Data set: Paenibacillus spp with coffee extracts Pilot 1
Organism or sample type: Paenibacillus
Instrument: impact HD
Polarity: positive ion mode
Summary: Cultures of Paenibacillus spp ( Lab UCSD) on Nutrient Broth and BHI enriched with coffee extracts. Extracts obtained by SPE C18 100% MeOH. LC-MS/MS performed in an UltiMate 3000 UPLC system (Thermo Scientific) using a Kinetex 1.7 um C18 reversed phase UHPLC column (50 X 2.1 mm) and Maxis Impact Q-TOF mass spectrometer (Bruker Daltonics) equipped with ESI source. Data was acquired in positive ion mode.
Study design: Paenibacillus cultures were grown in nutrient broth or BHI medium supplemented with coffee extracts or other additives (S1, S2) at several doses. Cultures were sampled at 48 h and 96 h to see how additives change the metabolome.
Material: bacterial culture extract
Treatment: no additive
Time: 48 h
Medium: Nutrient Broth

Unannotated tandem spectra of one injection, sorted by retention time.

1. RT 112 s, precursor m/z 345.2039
m/z 70.0320|8.9, 72.0477|30.7, 84.0502|11.4, 86.0654|81.7, 98.9459|17.7, 110.0434|39.0, 120.0528|11.1, 127.0605|15.1, 129.0771|35.0, 141.0786|14.2, 143.0938|100.0, 144.0972|9.4, 152.0486|8.0, 169.0758|8.4, 171.0918|15.1, 175.0882|16.0, 185.1450|7.8, 186.1026|9.0.

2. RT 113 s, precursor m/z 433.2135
m/z 70.0316|33.3, 84.0494|16.9, 86.0657|18.0, 110.0436|19.3, 112.0595|13.1, 116.0438|24.2, 120.0543|100.0, 127.0612|20.5, 129.0765|37.3, 155.0589|20.3, 158.0700|47.7, 175.0979|39.2, 211.1257|18.5, 227.1221|29.2, 231.0969|63.7, 232.0990|13.3, 286.1377|22.4, 433.2137|87.7.

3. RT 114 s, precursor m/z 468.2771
m/z 70.0316|32.3, 84.0495|23.1, 86.0656|57.9, 110.0437|39.3, 120.0545|24.4, 127.0612|70.8, 129.0762|52.4, 130.0611|32.2, 136.0511|20.2, 143.0574|20.4, 147.0893|39.5, 155.0588|77.0, 181.0771|100.0, 183.1287|21.8, 209.0745|58.3, 227.1226|71.4, 245.1708|30.6, 468.2767|67.5.

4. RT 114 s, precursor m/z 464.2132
m/z 70.0315|43.8, 84.0494|23.9, 86.0291|49.8, 86.0655|29.2, 110.0436|39.6, 120.0541|90.0, 127.0606|48.6, 129.0768|81.2, 130.0609|35.4, 143.0577|47.9, 147.0893|36.6, 155.0587|43.6, 171.0554|76.4, 177.0815|39.3, 181.0768|100.0, 209.0748|53.9, 227.1228|41.0, 260.1102|90.6.

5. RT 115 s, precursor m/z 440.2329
m/z 70.0314|27.1, 84.0492|15.0, 110.0439|20.3, 120.0543|19.1, 127.0608|74.9, 129.0764|37.5, 136.0511|23.8, 143.0578|17.1, 155.0590|100.0, 156.0583|20.0, 171.0552|25.9, 173.0711|18.2, 183.1288|31.7, 211.1259|35.1, 212.0848|16.3, 227.1223|42.7, 270.1120|16.0, 361.1216|17.0.

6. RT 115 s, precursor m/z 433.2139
m/z 70.0314|33.4, 84.0493|18.1, 86.0658|23.6, 110.0435|27.1, 112.0593|17.8, 115.0597|18.5, 116.0436|28.3, 120.0540|100.0, 127.0611|30.7, 129.0770|52.1, 155.0588|27.6, 158.0701|57.3, 175.0976|34.2, 211.1261|27.9, 227.1218|47.5, 231.0965|63.9, 286.1380|40.1, 433.2130|84.9.

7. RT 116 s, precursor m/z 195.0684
m/z 70.0325|6.8, 83.0296|11.0, 98.0304|5.1, 109.0107|4.9, 110.0437|31.9, 123.0167|15.2, 123.9803|4.1, 124.0861|5.1, 132.9335|4.8, 138.0418|100.0, 139.0465|3.7, 141.1148|3.0, 150.9458|3.0, 151.9783|4.4, 154.0526|12.2, 169.1110|3.9, 181.1133|6.4, 195.0683|27.1.

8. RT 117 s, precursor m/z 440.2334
m/z 70.0319|25.3, 84.0491|18.1, 86.0654|16.5, 110.0434|20.8, 120.0543|23.0, 127.0610|69.8, 129.0768|38.0, 136.0511|23.9, 143.0579|18.2, 155.0587|100.0, 171.0553|24.1, 173.0709|20.6, 183.1297|31.9, 211.1273|39.0, 212.0844|16.6, 227.1227|38.6, 343.1105|15.3, 361.1207|24.7.

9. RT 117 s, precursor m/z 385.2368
m/z 70.0318|40.4, 86.0657|21.6, 98.9464|56.9, 110.0436|20.7, 116.9596|22.1, 120.0543|23.7, 127.0612|21.4, 129.0775|26.3, 136.0513|32.6, 169.1122|24.8, 183.1295|100.0, 189.1030|19.3, 197.1094|24.6, 211.1268|36.0, 286.1638|50.1, 319.1070|23.8, 343.1075|30.7, 361.1189|36.5.

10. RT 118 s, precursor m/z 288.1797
m/z 70.0308|5.0, 72.0476|47.1, 84.0495|9.4, 86.0297|4.9, 86.0657|63.5, 110.0440|9.8, 118.0602|5.7, 120.0538|5.2, 129.0769|100.0, 130.0806|5.8, 132.0769|5.6, 143.0942|33.7, 156.0551|4.2, 157.0780|3.7, 199.1259|3.0, 227.1226|16.3, 228.1251|4.8, 283.0833|5.9.

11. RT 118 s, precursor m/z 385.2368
m/z 70.0318|43.0, 86.0655|24.4, 98.9461|64.7, 116.9590|20.6, 120.0542|30.6, 127.0608|19.8, 129.0765|25.2, 136.0513|45.0, 169.1118|34.3, 183.1292|100.0, 189.1033|29.2, 197.1094|28.3, 211.1268|40.2, 286.1630|62.7, 301.0950|22.1, 319.1080|22.5, 343.1087|30.2, 361.1186|35.1.

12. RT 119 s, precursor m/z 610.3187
m/z 70.0316|13.6, 127.0610|85.3, 129.0763|22.4, 155.0590|91.3, 171.0561|19.4, 183.1288|24.4, 227.1224|17.9, 250.1035|14.2, 268.1156|20.1, 286.1635|42.8, 325.0957|19.3, 325.1405|16.2, 343.1074|64.9, 361.1193|100.0, 456.2399|39.9, 535.2841|16.4, 553.2956|18.5, 610.3201|62.6.

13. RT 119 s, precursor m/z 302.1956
m/z 70.0316|11.7, 72.0476|72.1, 84.0495|14.7, 86.0650|30.1, 110.0432|20.8, 118.0379|6.2, 120.0546|13.0, 129.0764|19.7, 132.0755|8.1, 143.0939|100.0, 144.0562|8.8, 144.0972|7.5, 146.0365|41.2, 159.0684|8.8, 170.0389|7.9, 171.0906|6.4, 188.0508|78.5, 227.1232|8.8.

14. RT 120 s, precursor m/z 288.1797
m/z 70.0314|6.2, 72.0478|46.8, 84.0492|7.2, 86.0301|4.8, 86.0654|84.7, 87.0700|3.6, 110.0432|6.3, 118.0588|4.9, 120.0546|5.9, 129.0766|100.0, 130.0803|7.4, 132.0766|6.5, 143.0940|40.5, 144.0976|2.9, 157.0746|5.2, 227.1218|21.8, 228.1276|3.0, 283.0846|4.8.

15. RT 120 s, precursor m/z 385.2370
m/z 70.0314|44.9, 86.0658|22.1, 98.9461|52.9, 116.9589|24.3, 120.0542|28.8, 127.0609|15.9, 129.0769|16.9, 136.0511|34.0, 169.1123|30.8, 183.1288|100.0, 189.1031|28.6, 197.1098|25.2, 211.1264|38.8, 286.1631|63.7, 301.0959|18.9, 319.1068|21.7, 343.1082|32.3, 361.1186|35.3.

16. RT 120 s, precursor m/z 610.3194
m/z 70.0322|18.0, 127.0609|100.0, 129.0765|20.5, 155.0589|92.8, 171.0552|25.2, 183.1292|25.6, 227.1222|18.7, 268.1149|24.8, 286.1632|47.6, 325.0962|21.8, 325.1414|18.9, 343.1078|62.4, 353.2088|18.5, 361.1187|77.8, 456.2393|40.6, 535.2827|16.9, 553.2947|22.1, 610.3188|65.0.

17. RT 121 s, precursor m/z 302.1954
m/z 70.0318|7.6, 72.0478|53.8, 84.0496|10.8, 86.0656|24.9, 110.0441|14.2, 118.0393|6.4, 120.0539|9.1, 129.0763|14.0, 130.0389|5.5, 132.0776|5.9, 143.0938|84.1, 144.0575|12.4, 144.0961|5.6, 146.0362|58.0, 159.0679|7.5, 170.0385|10.7, 171.0929|5.8, 188.0511|100.0.

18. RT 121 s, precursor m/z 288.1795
m/z 70.0317|5.4, 72.0476|46.7, 84.0498|5.4, 86.0292|6.3, 86.0654|83.5, 87.0694|4.1, 110.0440|5.7, 118.0600|4.0, 120.0546|6.7, 129.0769|100.0, 130.0793|4.6, 132.0765|4.8, 143.0939|42.8, 175.0886|3.5, 227.1227|14.5, 228.1243|3.5, 265.0717|3.4, 283.0831|4.5.

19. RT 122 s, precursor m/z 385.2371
m/z 70.0319|43.6, 86.0654|16.9, 98.9462|42.6, 110.0433|17.9, 116.9590|19.7, 120.0543|18.5, 127.0608|17.1, 136.0509|24.7, 169.1126|31.1, 183.1292|100.0, 189.1042|27.0, 197.1096|22.6, 211.1262|35.6, 286.1634|62.1, 301.0956|22.2, 319.1064|20.5, 343.1077|26.3, 361.1187|23.8.

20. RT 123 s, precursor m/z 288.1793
m/z 70.0311|5.7, 72.0477|50.4, 84.0493|8.1, 86.0289|3.2, 86.0655|75.6, 87.0689|4.0, 110.0434|8.0, 118.0599|4.5, 120.0543|5.8, 129.0768|100.0, 130.0802|7.4, 132.0777|3.6, 143.0937|46.0, 144.0982|3.5, 156.0549|2.8, 227.1220|16.3, 265.0743|2.8, 283.0820|4.0.

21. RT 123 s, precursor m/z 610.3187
m/z 70.0319|16.6, 127.0608|100.0, 129.0764|15.9, 155.0588|89.4, 171.0551|22.8, 183.1290|28.0, 227.1224|24.8, 268.1152|34.0, 286.1640|47.5, 325.1397|20.7, 343.1081|44.7, 353.2090|21.9, 361.1192|37.5, 456.2401|44.7, 457.2437|14.9, 535.2829|22.8, 553.2948|27.6, 610.3184|70.6.

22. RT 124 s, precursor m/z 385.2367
m/z 70.0315|43.8, 86.0654|18.7, 98.9462|25.7, 110.0437|18.9, 120.0539|18.2, 127.0608|13.2, 136.0511|17.5, 169.1121|28.8, 183.1290|100.0, 184.1330|14.5, 189.1039|27.6, 197.1094|21.7, 211.1264|43.6, 286.1633|58.8, 301.0953|26.3, 319.1075|16.3, 343.1077|23.3, 361.1184|14.2.

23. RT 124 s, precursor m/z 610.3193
m/z 70.0318|22.2, 127.0609|100.0, 155.0591|90.6, 171.0558|22.3, 183.1297|27.7, 211.1273|13.9, 227.1223|19.5, 250.1037|13.8, 268.1155|25.1, 286.1637|45.1, 325.1398|16.9, 343.1080|22.6, 353.2098|16.7, 361.1191|15.0, 456.2397|39.4, 535.2847|17.1, 553.2961|22.8, 610.3188|59.0.

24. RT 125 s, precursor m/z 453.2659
m/z 86.0291|4.5, 86.0655|4.9, 127.0609|3.6, 153.1159|6.0, 155.0586|2.5, 181.1135|11.3, 199.1260|4.3, 209.1106|2.8, 227.1226|100.0, 228.1257|17.6.

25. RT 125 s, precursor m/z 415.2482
m/z 70.0317|33.5, 72.0477|8.9, 86.0656|10.2, 110.0437|17.6, 127.0614|19.2, 129.0766|17.0, 136.0514|12.7, 153.0791|10.0, 155.0585|26.0, 169.1121|100.0, 170.1152|10.1, 171.0916|75.5, 197.1096|37.8, 199.0889|40.4, 217.1369|17.2, 227.1215|10.1, 298.1643|10.9, 314.1960|23.7.

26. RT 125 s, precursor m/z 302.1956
m/z 70.0313|11.3, 72.0475|46.8, 84.0499|13.9, 86.0654|51.8, 110.0431|16.5, 120.0549|13.5, 129.0772|9.7, 130.0388|5.6, 132.0561|7.9, 143.0941|46.2, 144.0567|14.3, 146.0367|57.9, 157.1110|21.3, 159.0695|16.0, 170.0378|7.6, 188.0510|100.0, 189.0538|6.8, 205.0799|6.8.

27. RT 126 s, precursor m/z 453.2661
m/z 70.0315|2.4, 86.0291|5.3, 86.0654|5.3, 127.0607|5.2, 129.0770|2.3, 153.1159|7.3, 155.0589|3.0, 181.1135|12.2, 199.1254|4.9, 209.1106|3.2, 227.1226|100.0, 228.1257|17.9.

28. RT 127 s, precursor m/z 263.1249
m/z 70.0315|8.9, 84.0494|3.4, 86.0663|2.8, 91.0242|2.1, 93.0390|2.2, 98.9464|2.4, 103.0254|16.8, 110.0432|6.7, 116.0436|21.1, 120.0544|100.0, 121.0579|7.9, 129.0756|2.8, 130.0389|2.2, 136.0516|2.0.

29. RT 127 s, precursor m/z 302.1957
m/z 70.0313|7.8, 72.0478|27.1, 84.0494|9.3, 86.0654|44.4, 110.0437|12.1, 118.0391|7.1, 120.0545|5.8, 127.0613|6.9, 129.0765|9.4, 132.0564|5.3, 143.0941|32.7, 144.0572|9.5, 146.0369|50.6, 157.1114|15.7, 159.0702|14.6, 170.0392|7.8, 188.0514|100.0, 189.0540|7.7.

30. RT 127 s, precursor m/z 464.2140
m/z 70.0315|34.7, 84.0495|28.3, 86.0288|52.7, 86.0650|23.9, 110.0435|54.1, 120.0539|69.6, 127.0611|48.4, 129.0768|65.5, 136.0518|30.2, 143.0578|53.5, 147.0524|20.1, 155.0591|34.2, 156.0558|18.8, 171.0549|83.2, 177.0815|33.7, 227.1230|59.5, 260.1100|100.0, 261.1119|21.6.
